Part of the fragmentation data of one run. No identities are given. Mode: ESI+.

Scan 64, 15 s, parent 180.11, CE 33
123.06 | 5 / 132.14 | 10 / 133.02 | 67 / 134.03 | 74 / 135.09 | 25 / 136.15 | 3 / 146.80 | 3 / 150.97 | 6 / 152.00 | 4 / 161.01 | 13 / 161.92 | 19 / 163.05 | 100 / 180.13 | 5

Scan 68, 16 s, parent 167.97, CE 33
120.93 | 15 / 121.97 | 9 / 123.03 | 5 / 131.74 | 2 / 134.86 | 5 / 138.99 | 7 / 139.94 | 13 / 148.95 | 24 / 149.92 | 100 / 151.01 | 55 / 168.10 | 3

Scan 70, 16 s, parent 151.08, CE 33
88.95 | 5 / 106.90 | 4 / 108.97 | 3 / 121.96 | 16 / 122.93 | 100 / 124.07 | 16 / 131.87 | 55 / 132.94 | 31 / 134.03 | 3 / 149.21 | 4 / 150.95 | 36

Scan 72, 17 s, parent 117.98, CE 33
71.99 | 3 / 74.75 | 1 / 84.82 | 2 / 88.88 | 1 / 89.98 | 1 / 98.84 | 2 / 99.88 | 4 / 100.91 | 2 / 118.02 | 100

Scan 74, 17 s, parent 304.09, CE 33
199.16 | 18 / 285.66 | 5 / 286.92 | 100

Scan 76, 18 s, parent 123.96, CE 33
67.89 | 8 / 105.94 | 5 / 106.95 | 100 / 123.89 | 57

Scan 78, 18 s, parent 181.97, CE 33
133.01 | 55 / 134.01 | 100 / 135.06 | 41 / 136.03 | 8 / 148.90 | 3 / 160.96 | 2 / 161.92 | 3 / 163.12 | 11 / 163.90 | 30 / 164.97 | 6

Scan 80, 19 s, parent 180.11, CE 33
123.00 | 4 / 132.10 | 15 / 132.91 | 77 / 133.95 | 92 / 135.09 | 35 / 135.94 | 4 / 136.96 | 3 / 147.00 | 4 / 151.15 | 7 / 152.06 | 4 / 160.96 | 16 / 162.08 | 20 / 163.07 | 100 / 180.00 | 5

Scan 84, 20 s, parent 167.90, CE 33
106.86 | 3 / 120.94 | 23 / 122.05 | 10 / 123.08 | 6 / 125.04 | 2 / 131.17 | 2 / 131.92 | 3 / 134.84 | 6 / 136.02 | 3 / 138.83 | 11 / 139.98 | 15 / 148.29 | 2 / 148.93 | 32 / 149.88 | 100 / 150.98 | 84 / 168.08 | 5

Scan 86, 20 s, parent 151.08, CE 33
88.91 | 5 / 105.05 | 2 / 106.86 | 4 / 109.08 | 3 / 121.96 | 18 / 122.91 | 100 / 124.06 | 18 / 131.84 | 48 / 132.89 | 30 / 134.07 | 3 / 151.08 | 36

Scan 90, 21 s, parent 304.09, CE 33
199.05 | 18 / 285.44 | 3 / 286.87 | 100

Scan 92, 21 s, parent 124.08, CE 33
67.87 | 7 / 105.66 | 4 / 106.82 | 100 / 124.00 | 61

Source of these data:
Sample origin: Nicotiana tabacum
Method: LC-MS positive ion mode, Thermo LTQ
Strain: White Burley
Material: leaf
Study: M-CMV infected Nicotiana tabacum
Repository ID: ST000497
